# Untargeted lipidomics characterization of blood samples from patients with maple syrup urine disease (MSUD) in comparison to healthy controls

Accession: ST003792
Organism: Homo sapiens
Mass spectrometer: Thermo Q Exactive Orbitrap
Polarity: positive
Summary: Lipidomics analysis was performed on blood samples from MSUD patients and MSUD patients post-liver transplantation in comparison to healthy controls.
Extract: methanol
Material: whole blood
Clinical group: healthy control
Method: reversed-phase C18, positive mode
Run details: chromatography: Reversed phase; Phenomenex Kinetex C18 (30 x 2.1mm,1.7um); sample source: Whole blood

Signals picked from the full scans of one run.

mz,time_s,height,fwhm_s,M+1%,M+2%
230.2476,143,5.3e4,20,-,-
802.6494,144,2.1e5,13,-,-
132.1383,144,1.4e5,69,-,-
781.5207,144,1.3e5,23,-,-
808.5475,144,1.3e5,20,70,-
953.5093,144,1.0e5,5,81,-
198.1851,144,8.3e4,74,-,-
256.1840,144,8.0e4,71,-,-
781.5562,144,6.5e4,10,-,-
225.1960,144,5.4e4,70,-,-
137.0960,144,4.7e4,37,-,-
156.1494,144,3.7e4,19,-,-
871.6882,145,3.2e5,8,58,-
823.6293,145,1.7e5,4,-,-
1389.7316,145,9.8e4,15,83,69
293.1743,145,4.4e4,5,-,-
506.4203,147,3.5e5,8,34,-
810.5619,147,2.6e5,13,50,-
722.5095,147,2.2e5,6,-,-
538.4824,147,1.9e5,5,-,-
726.5058,147,1.4e5,10,-,-
808.5103,147,1.3e5,6,-,-
520.4356,147,1.2e5,8,-,-
870.6202,147,8.9e4,16,-,-
261.1306,147,3.6e4,15,-,-
790.5920,148,2.8e5,9,37,-
869.6735,148,2.3e5,5,52,-
762.5977,148,2.0e5,9,-,-
764.5211,148,2.0e5,13,53,-
834.5269,148,1.9e5,5,-,-
850.5924,148,1.1e5,8,-,-
642.5300,148,1.1e5,8,-,-
275.1638,148,7.4e4,8,-,-
683.5517,148,6.6e4,10,-,-
848.5783,148,5.9e4,6,-,-
463.3778,148,5.7e4,9,-,-
854.6224,148,4.4e4,11,-,-
399.3461,148,4.0e4,5,-,-
860.6464,149,3.4e5,11,58,-
815.6614,149,2.7e5,5,49,-
878.5726,149,2.6e5,5,47,-
371.1009,149,1.6e5,6,-,-
445.3674,149,1.5e5,8,-,-
668.5455,149,1.3e5,6,-,-
872.6353,149,1.1e5,10,-,-
806.5314,149,6.6e4,9,-,-
1416.7519,149,6.1e4,6,101,104
770.5680,149,4.9e4,10,-,-
986.6485,151,3.4e5,5,62,-
786.5252,151,3.2e5,5,-,-
676.4863,151,1.4e5,5,-,-
710.5109,151,1.1e5,5,-,-
852.6089,151,6.2e4,9,-,-
752.5199,151,5.3e4,9,-,-
152.1069,151,5.1e4,22,-,-
537.1663,151,3.9e4,10,-,-
758.2224,151,3.9e4,15,-,-
552.1959,152,3.6e5,5,-,-
812.5777,152,3.1e5,8,-,-
803.6577,152,1.5e5,5,-,-
678.5999,152,1.5e5,8,47,-
491.3839,152,7.2e4,6,-,-
660.5914,152,7.0e4,5,-,-
739.5125,153,2.9e5,5,-,-
219.1742,153,2.7e5,4,-,-
862.6611,153,1.9e5,8,-,-
737.5802,153,1.3e5,5,-,-
814.5912,153,1.2e5,8,-,-
851.6600,154,1.6e5,5,-,-
705.5249,154,1.4e5,4,-,-
736.6552,154,8.7e4,8,-,-
420.3314,154,4.1e4,11,-,-
246.1696,154,3.7e4,15,-,-
229.1433,154,3.4e4,14,-,-
762.5620,156,3.0e5,9,71,-
863.5627,156,2.2e5,4,-,-
830.6221,156,1.2e5,10,-,-
601.5179,156,9.7e4,5,-,-
811.6032,156,8.2e4,13,-,-
659.5115,156,6.4e4,9,-,-
615.4865,156,5.8e4,41,-,-
195.1378,156,4.3e4,9,-,-
279.2314,156,3.4e4,10,-,-
239.1276,156,3.4e4,13,-,-
813.6465,157,2.5e5,9,47,-
826.5573,157,2.5e5,9,46,-
534.4513,157,2.2e5,5,-,-
786.5994,157,2.1e5,17,-,-
748.6053,157,1.5e5,6,-,-
485.3023,157,1.2e5,5,-,-
790.6298,157,7.1e4,9,-,-
902.6796,157,5.5e4,10,-,-
186.1123,157,4.3e4,38,-,-
685.2031,157,4.0e4,10,-,-
245.1409,157,3.3e4,14,-,-
469.3286,158,1.2e5,5,-,-
425.3621,158,1.2e5,5,-,-
444.4043,158,9.6e4,5,-,-
832.6966,160,1.3e5,6,-,-
1447.1176,161,3.4e5,4,-,-
